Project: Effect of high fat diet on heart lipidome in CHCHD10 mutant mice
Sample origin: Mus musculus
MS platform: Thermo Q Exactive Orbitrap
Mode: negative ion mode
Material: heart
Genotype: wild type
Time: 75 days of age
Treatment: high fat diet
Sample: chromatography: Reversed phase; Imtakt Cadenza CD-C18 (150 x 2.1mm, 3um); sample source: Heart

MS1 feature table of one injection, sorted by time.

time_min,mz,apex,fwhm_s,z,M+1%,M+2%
5.95,592.3050,3.8e4,8,-,-,-
5.97,295.2281,7.4e4,22,1,23,-
5.97,535.3051,3.8e4,8,-,-,-
5.99,473.2835,1.9e5,8,1,34,-
5.99,471.3230,4.1e4,8,-,-,-
5.99,623.1656,4.0e4,7,1,43,64
6.01,489.2783,4.5e5,7,1,30,7
6.01,620.3228,6.2e4,11,1,17,-
6.01,274.1453,4.8e4,13,1,24,-
6.03,281.2489,2.5e5,8,1,18,-
6.03,616.3631,1.5e5,8,1,33,8
6.03,470.3493,1.4e5,8,1,28,-
6.03,538.3369,6.9e4,8,1,34,-
6.03,477.2241,6.1e4,10,1,22,-
6.03,608.3578,5.1e4,8,1,33,-
6.05,458.3495,3.8e4,8,1,25,-
6.07,554.2894,9.2e4,8,1,32,-
6.09,488.3597,4.8e5,9,1,29,6
6.09,556.3471,1.3e5,8,1,27,-
6.09,590.3814,1.0e5,7,-,-,-
6.09,686.3054,5.1e4,11,1,32,-
6.09,709.3664,4.7e4,7,1,28,-
6.09,624.3347,3.5e4,7,-,-,-
6.11,634.3345,2.6e5,8,1,34,-
6.11,583.3369,1.5e5,8,1,33,-
6.11,618.3186,9.1e4,8,-,-,-
6.11,575.3969,8.8e4,8,-,-,-
6.11,702.3220,8.6e4,8,1,27,-
6.11,556.3180,6.7e4,8,-,-,-
6.11,651.3255,5.1e4,8,-,-,-
6.13,506.3255,9.3e4,7,1,30,-
6.13,650.3080,3.5e4,7,-,-,-
6.13,696.3051,3.5e4,5,-,-,-
6.15,1061.6800,6.8e4,7,1,70,-
6.15,460.2836,5.4e4,6,-,-,-
6.15,431.2631,3.6e4,16,-,-,-
6.17,625.3108,2.3e5,9,1,32,-
6.17,670.2889,2.1e5,8,1,32,-
6.17,452.2785,1.5e5,7,-,-,-
6.17,407.2205,9.3e4,12,1,24,-
6.17,686.2598,8.4e4,7,-,-,-
6.17,666.2771,7.6e4,11,-,-,-
6.17,760.2674,6.1e4,8,-,-,-
6.17,1188.6242,6.0e4,5,-,-,-
6.17,677.2794,5.9e4,7,1,48,-
6.17,753.2410,5.8e4,7,1,69,-
6.17,727.2648,5.7e4,6,-,-,-
6.17,654.3111,5.2e4,8,-,-,-
6.17,755.2668,4.7e4,7,-,-,-
6.17,841.3895,4.5e4,7,-,-,-
6.17,1129.6678,4.4e4,7,-,-,-
6.17,822.2364,4.4e4,6,-,-,-
6.17,615.2799,4.4e4,8,-,-,-
6.17,681.4106,4.1e4,6,-,-,-
6.17,650.2605,3.8e4,8,-,-,-
6.17,829.2695,3.5e4,6,-,-,-
6.19,1035.6641,4.6e5,7,1,57,22
6.19,530.3019,4.3e5,8,1,29,31
6.19,592.3030,4.1e5,9,-,-,-
6.19,624.2919,2.3e5,7,-,-,-
6.19,1103.6510,1.9e5,7,1,60,31
6.19,435.2517,1.9e5,9,1,22,-
6.19,660.2899,1.9e5,7,1,27,-
6.19,692.2804,1.6e5,8,-,-,-
6.19,598.2894,1.6e5,9,1,37,35
6.19,744.2938,1.4e5,9,1,40,-
6.19,1052.6532,1.2e5,7,1,51,-
6.19,693.2972,1.0e5,9,-,-,-
6.19,688.2612,8.9e4,7,1,37,62
6.19,728.2778,8.8e4,8,1,35,-
6.19,1171.6406,7.2e4,7,1,62,-
6.19,761.2840,6.8e4,7,-,-,-
6.19,1120.6398,5.9e4,7,1,54,-
6.19,1025.6353,5.8e4,5,-,-,-
6.19,628.3475,4.7e4,7,-,-,-
6.19,820.5174,4.3e4,6,-,-,-
6.19,734.2651,4.0e4,7,-,-,-
6.19,640.2562,3.9e4,5,-,-,-
6.19,709.2707,3.5e4,7,-,-,-
6.19,821.2304,3.4e4,5,-,-,-
6.19,710.2447,3.4e4,6,-,-,-
6.21,738.2769,1.4e5,8,-,-,-
6.21,685.2541,8.6e4,9,-,-,-
6.21,496.3643,7.9e4,8,1,46,-
6.21,806.2638,7.8e4,7,-,-,-
6.21,812.2814,5.7e4,7,-,-,-
6.21,255.2327,4.0e4,5,-,-,-
6.21,584.3586,4.0e4,7,-,-,-
6.21,456.3114,3.7e4,9,-,-,-
6.23,325.2748,3.8e5,8,1,25,-
6.23,528.3098,2.3e5,8,1,33,-
6.23,307.2643,1.2e5,9,-,-,-
6.23,582.3620,8.5e4,8,-,-,-
6.23,834.5324,5.6e4,9,-,-,-
6.25,1085.7125,6.7e4,7,-,-,-
6.25,638.3684,5.8e4,8,-,-,-
6.25,351.2210,4.4e4,7,-,-,-
6.27,269.2122,4.6e5,8,1,20,-
6.27,1068.7233,2.9e5,6,1,72,18
6.27,645.3349,1.1e5,8,-,-,-
6.27,354.1901,5.9e4,6,-,-,-
6.27,337.1997,5.6e4,6,-,-,-
6.27,321.2103,5.1e4,9,-,-,-
6.27,383.2915,5.0e4,5,-,-,-
6.27,362.8755,4.1e4,40,-,-,-
6.29,657.3518,2.8e5,10,-,-,-
6.29,457.2785,1.7e5,26,-,-,-
6.29,1136.7097,1.3e5,7,1,46,-
6.29,1186.7552,1.0e5,5,-,-,-
6.29,874.4481,7.4e4,6,-,-,-
6.29,617.4164,7.1e4,8,-,-,-
6.29,1185.7431,6.5e4,7,-,-,-
6.29,714.4694,6.1e4,6,-,-,-
6.29,778.3566,5.7e4,9,-,-,-
6.29,624.3537,5.6e4,9,-,-,-
6.29,652.3998,4.9e4,9,-,-,-
6.29,661.4060,4.2e4,7,-,-,-
6.29,845.3405,4.1e4,11,-,-,-
6.29,573.0224,4.1e4,7,-,-,-
6.29,207.1389,3.9e4,6,-,-,-
6.30,1169.7699,3.5e5,7,1,66,24
6.30,658.3693,3.4e5,9,1,24,-
6.30,1013.7302,3.3e5,6,1,61,-
6.30,703.3489,2.1e5,9,1,45,-
6.30,631.3492,1.9e5,10,1,28,46
6.30,1118.7724,1.8e5,7,1,39,-
6.30,726.3562,1.5e5,9,1,32,-
6.30,1237.7590,1.4e5,6,-,-,-
6.30,721.3202,1.3e5,8,1,43,41
6.30,1100.7752,1.2e5,6,-,-,-
6.30,718.3143,1.2e5,8,-,-,-
6.30,589.3742,1.1e5,8,-,-,-
6.30,761.3368,1.1e5,9,1,36,-
6.30,793.3279,8.5e4,8,-,-,-
6.30,1081.7174,8.4e4,6,-,-,-
6.30,1091.7528,8.2e4,6,-,-,-
6.30,839.3223,7.8e4,9,-,-,-
6.30,512.3614,7.7e4,7,-,-,-
6.30,1153.7534,6.8e4,6,-,-,-
6.30,1305.7435,6.0e4,5,-,-,-
6.30,794.3419,6.0e4,11,-,-,-
6.30,288.2920,5.6e4,7,-,-,-
6.30,650.9494,5.2e4,13,-,-,-
6.30,562.3549,5.0e4,8,-,-,-
6.30,648.3394,4.8e4,6,-,-,-
6.30,742.3304,4.7e4,7,-,-,-
6.30,1121.6951,4.6e4,6,-,-,-
6.30,1221.7400,4.6e4,6,-,-,-
6.30,236.1053,4.5e4,23,-,-,-
6.30,1093.7513,4.3e4,5,-,-,-
6.30,683.3203,4.2e4,6,-,-,-
6.30,1299.7249,4.2e4,5,-,-,-
6.30,1012.7245,4.1e4,8,-,-,-
6.30,277.1443,4.0e4,13,-,-,-
6.32,484.3314,3.3e5,7,-,-,-
6.32,1094.7390,1.9e5,7,1,56,-
6.32,640.3716,1.9e5,8,-,-,-
6.32,592.3621,1.8e5,7,1,30,-
6.32,693.3487,1.8e5,9,1,46,-
6.32,725.3394,1.6e5,9,-,-,-
6.32,639.3448,1.5e5,8,1,28,-
6.32,771.3365,1.3e5,9,1,31,-
6.32,719.3173,9.7e4,9,-,-,-
6.32,571.3776,9.1e4,7,-,-,-
6.32,786.3022,8.2e4,7,1,58,-
6.32,699.3366,7.7e4,11,-,-,-
6.32,1254.7439,7.6e4,7,-,-,-
6.32,760.3255,7.2e4,7,-,-,-
6.32,521.2829,6.7e4,6,-,-,-
6.32,710.3386,6.4e4,9,-,-,-
6.32,687.3707,6.0e4,9,-,-,-
6.32,674.3430,5.6e4,8,-,-,-
6.32,867.5921,5.3e4,8,-,-,-
6.32,1253.7306,5.1e4,6,-,-,-
6.32,720.3389,5.1e4,7,-,-,-
6.32,1149.7055,4.5e4,7,-,-,-
6.32,692.3425,4.4e4,11,-,-,-
6.32,431.2626,3.8e4,8,-,-,-
6.32,716.3254,3.5e4,8,-,-,-
6.32,650.3075,3.4e4,9,-,-,-
6.34,634.3335,3.1e5,8,1,32,-
6.34,478.2940,2.4e5,8,1,31,-
6.34,583.3365,1.9e5,8,-,-,-
6.34,777.3521,1.4e5,12,-,-,-
6.34,618.3184,7.0e4,7,-,-,-
6.34,1162.7262,6.7e4,5,-,-,-
6.34,556.3196,5.5e4,7,-,-,-
6.34,708.3605,4.8e4,6,-,-,-
6.34,854.2883,4.7e4,5,1,76,-
6.34,743.3041,4.6e4,7,-,-,-
6.34,615.2955,4.0e4,7,-,-,-
6.34,853.5770,3.8e4,9,-,-,-
6.34,768.2961,3.7e4,6,-,-,-
6.34,696.3060,3.4e4,3,-,-,-
6.36,548.3015,1.9e5,7,1,34,-
6.36,980.6701,1.5e5,7,1,55,-
6.36,506.3256,1.3e5,8,1,21,-
6.36,702.3205,8.0e4,8,-,-,-
6.36,928.0884,4.3e4,5,-,-,-
6.36,675.3580,4.1e4,9,-,-,-
6.36,1230.7159,4.0e4,9,-,-,-
6.36,599.2984,3.6e4,5,-,-,-
6.38,713.3518,6.3e4,8,-,-,-
6.38,550.2557,5.2e4,6,-,-,-
6.38,1048.6584,4.4e4,5,-,-,-
6.38,510.2374,3.4e4,5,-,-,-
6.40,520.2656,2.4e5,8,-,-,-
6.40,665.3609,1.8e5,11,1,35,-
6.40,537.2567,9.1e4,7,1,23,-
6.40,556.3030,6.1e4,7,-,-,-
6.40,572.2374,4.0e4,5,-,-,-
6.42,687.3065,8.9e4,9,-,-,-
6.42,540.3900,4.9e4,8,-,-,-
6.46,295.2278,4.4e5,8,1,18,-
6.46,458.2820,5.5e4,18,-,-,-
6.48,641.3416,8.1e4,9,-,-,-
6.48,409.3073,6.7e4,8,-,-,-
6.48,1081.7162,6.7e4,7,1,53,-
6.48,220.1467,6.1e4,5,-,-,-
6.48,690.2741,5.8e4,13,-,-,-
6.48,1105.6634,5.4e4,8,-,-,-
6.48,664.4193,5.3e4,6,-,-,-
6.48,679.2721,5.0e4,14,-,-,-
6.48,938.6250,4.9e4,5,-,-,-
6.48,950.3867,4.7e4,12,-,-,-
6.48,634.8819,3.7e4,19,-,-,-
6.48,741.2715,3.4e4,13,-,-,-
6.48,825.2759,3.3e4,12,-,-,-
6.50,615.2956,4.0e5,8,1,33,9
6.50,489.2772,3.3e5,7,1,33,-
6.50,447.0921,3.2e5,8,1,20,-
6.50,605.2975,3.1e5,11,1,27,-
6.50,638.3052,2.0e5,11,1,24,-
6.50,231.9316,2.0e5,44,-,-,-
6.50,1013.7304,1.8e5,8,1,52,-
6.50,1480.0069,1.7e5,7,1,49,-
6.50,1078.6418,1.5e5,8,1,54,-
6.50,611.2843,1.3e5,8,-,-,-
6.50,574.3165,1.1e5,8,-,-,-
6.50,584.3572,1.1e5,7,-,-,-
6.50,1077.6278,9.2e4,8,-,-,-
6.50,1501.9911,9.2e4,5,-,-,-
6.50,531.3468,8.6e4,6,-,-,-
6.50,575.3054,8.4e4,4,-,-,-
6.50,706.2914,8.0e4,13,-,-,-
6.50,1129.6400,6.8e4,8,1,87,-
6.50,699.2537,6.4e4,6,-,-,-
6.50,628.2725,6.2e4,11,-,-,-
6.50,721.2408,6.0e4,9,-,-,-
6.50,1069.6598,5.5e4,6,-,-,-
6.50,548.3339,5.1e4,7,-,-,-
6.50,825.5461,4.8e4,6,-,-,-
6.50,613.2830,4.5e4,8,-,-,-
6.50,978.4926,4.2e4,5,-,-,-
6.50,674.2876,4.2e4,9,-,-,-
6.50,601.3062,4.1e4,6,-,-,-
6.50,689.2588,3.9e4,8,-,-,-
6.52,569.2974,3.7e5,8,-,-,-
6.52,401.0865,2.5e5,8,1,24,-
6.52,970.6771,2.4e5,6,-,-,-
6.52,689.3003,2.3e5,11,1,26,-
6.52,552.3189,1.9e5,9,-,-,-
6.52,626.2658,1.9e5,8,1,42,-
6.52,586.2894,1.7e5,8,1,23,-
6.52,1091.6419,1.5e5,7,1,50,-
6.52,585.2624,1.4e5,8,1,27,44
6.52,630.2598,1.4e5,8,1,42,-
6.52,992.6580,1.3e5,7,-,-,-
6.52,1009.6399,1.2e5,7,1,54,-
6.52,329.0468,9.9e4,7,-,-,-
6.52,483.3250,9.3e4,7,-,-,-
6.52,549.3085,9.1e4,5,-,-,-
6.52,288.2917,8.9e4,8,-,-,-
6.52,1113.6222,7.9e4,8,1,63,-
6.52,757.2879,7.6e4,11,1,23,-
6.52,832.4016,7.5e4,8,-,-,-
6.52,698.2481,6.8e4,11,-,-,-
6.52,1024.5937,6.4e4,6,-,-,-
6.52,655.2508,6.2e4,6,-,-,-
6.52,653.2514,6.0e4,8,-,-,-
6.52,976.4036,5.4e4,12,-,-,-
6.52,1458.0269,5.3e4,6,-,-,-
6.52,1055.6355,5.2e4,6,-,-,-
6.52,582.3081,4.9e4,6,-,-,-
6.52,773.2622,4.7e4,7,-,-,-
6.52,559.2706,4.6e4,8,-,-,-
6.52,404.1045,4.5e4,6,-,-,-
6.52,652.2538,4.4e4,11,-,-,-
6.52,620.2315,4.2e4,5,-,-,-
6.52,1006.6871,4.1e4,8,-,-,-
6.52,811.5296,4.1e4,8,-,-,-
6.52,474.2855,3.8e4,6,-,-,-
6.54,543.2964,2.6e5,11,1,26,31
6.54,1061.6516,2.0e5,7,1,51,-
6.54,637.2869,1.9e5,11,-,-,-
6.54,683.2834,1.8e5,11,-,-,-
6.54,633.2679,1.2e5,8,-,-,-
6.54,964.6386,1.2e5,7,1,75,-
6.54,705.2741,9.7e4,12,-,-,-
6.54,1123.6210,6.3e4,9,-,-,-
6.54,986.6207,6.2e4,7,1,94,-
6.54,655.2934,6.0e4,12,-,-,-
6.54,299.9190,5.9e4,12,-,-,-
6.54,694.2542,5.9e4,8,-,-,-
6.54,485.0549,5.8e4,9,-,-,-
6.54,632.2863,5.8e4,8,-,-,-
6.54,265.1479,5.4e4,13,-,-,-
6.54,221.1545,5.1e4,6,-,-,-
6.54,1051.6224,4.8e4,7,-,-,-
6.54,766.2359,4.7e4,9,-,-,-
6.54,313.2386,4.0e4,5,-,-,-
6.56,546.2815,1.5e5,15,-,-,-
6.56,673.2840,1.4e5,11,-,-,-
6.56,592.3619,1.1e5,9,1,42,-
6.56,445.2784,8.7e4,32,1,37,-
6.56,751.2710,8.4e4,13,-,-,-
6.56,563.2721,7.2e4,8,-,-,-
6.56,854.3826,5.1e4,7,-,-,-
6.56,654.2778,4.0e4,9,-,-,-
6.56,439.2733,3.8e4,6,-,-,-
6.56,455.0144,3.3e4,17,-,-,-
6.58,700.2736,5.7e4,12,-,-,-
6.58,248.9217,5.7e4,20,-,-,-
6.58,390.8704,3.5e4,7,-,-,-
6.60,524.3355,2.6e5,8,1,31,-
6.60,1107.6487,6.3e4,6,1,57,-
6.60,819.2586,4.5e4,14,-,-,-
6.62,684.2995,1.2e5,6,1,25,-
6.62,735.2956,8.9e4,10,1,38,-
6.62,697.3571,6.6e4,12,1,41,-
6.62,729.2788,3.7e4,7,-,-,-
6.62,437.2464,3.6e4,6,-,-,-
6.64,667.3084,2.7e5,8,1,32,9
6.64,645.3353,2.0e5,11,1,32,-
6.64,695.4289,6.2e4,7,1,53,-
6.64,719.2794,5.8e4,8,-,-,-
6.64,752.2807,4.2e4,12,-,-,-
6.64,803.2836,3.7e4,7,-,-,-
6.66,511.3044,4.0e4,8,-,-,-
6.70,681.2973,1.5e5,10,1,44,-
6.70,663.3070,8.9e4,8,1,32,-
6.70,614.2692,4.7e4,13,-,-,-
6.70,680.2974,3.6e4,12,-,-,-
6.72,671.2685,1.0e5,7,1,39,24
6.72,1095.5930,8.7e4,7,1,61,-
6.72,281.2487,5.5e4,12,1,21,-
6.72,470.3487,3.4e4,8,-,-,-
6.74,544.2725,1.5e5,39,1,32,-
6.76,390.2688,4.5e5,8,1,23,5
6.76,475.2462,3.3e4,10,1,39,-
6.78,526.3520,1.5e5,8,1,28,-
6.78,952.4039,5.9e4,13,1,49,19
6.78,779.2925,3.4e4,10,-,-,-
6.80,689.3236,2.3e5,11,1,44,8
6.80,554.3472,1.8e5,8,1,34,7
6.80,706.3145,9.8e4,10,1,42,-
6.80,757.3127,5.4e4,10,1,37,-
6.80,307.2646,3.9e4,10,-,-,-
6.82,978.4205,4.0e4,11,1,47,-
6.90,504.2718,1.1e5,9,1,29,-
6.90,521.2618,5.3e4,9,1,24,-
6.90,552.3682,5.1e4,9,1,31,-
6.90,694.4313,4.2e4,10,-,-,-
6.92,511.3048,1.9e5,9,1,31,5
6.92,572.2590,3.8e4,10,-,-,-
7.00,283.2646,2.9e5,10,1,18,-
7.00,472.3650,1.8e5,8,1,28,7
7.00,540.3531,1.1e5,8,1,29,-
7.00,608.3411,4.2e4,7,1,31,-
7.02,715.3390,6.5e4,11,1,45,-
7.02,732.3298,3.3e4,8,1,26,-
7.06,466.2943,4.5e4,7,1,27,-
7.08,462.3000,4.2e5,10,1,27,4
7.08,309.2804,1.8e5,8,1,20,-
7.08,527.2820,1.6e5,39,1,33,6
7.08,498.3810,1.4e5,8,1,29,-
7.08,566.3686,6.9e4,8,1,30,-
7.08,530.2870,5.2e4,8,1,29,-
7.10,474.3132,7.9e4,46,-,-,-
7.16,271.2284,3.5e5,9,1,18,-
7.16,636.3510,1.3e5,9,1,29,-
7.16,339.2155,4.4e4,9,1,16,-
7.18,585.3527,6.2e4,9,1,36,-
7.18,636.3896,4.5e4,9,1,43,-
7.18,704.3386,4.2e4,9,1,30,-
7.18,508.3415,3.3e4,9,1,25,-
7.22,550.3179,9.6e4,9,1,31,4
7.22,523.2988,3.3e4,9,-,-,-
7.29,437.2682,7.7e4,11,1,22,-
7.31,327.2910,4.5e4,10,1,23,-
7.33,516.3914,4.5e4,11,1,41,-
7.33,626.3487,4.3e4,10,1,33,-
7.33,335.2962,4.0e4,9,1,24,-
7.33,524.3964,3.7e4,9,1,36,-
7.43,594.3418,5.0e4,11,-,-,-
7.45,576.3326,2.2e5,8,1,32,-
7.45,705.3101,8.2e4,12,-,-,-
7.45,365.2309,8.0e4,8,1,18,-
7.45,549.3136,7.8e4,8,-,-,-
7.45,762.2964,4.3e4,13,-,-,-
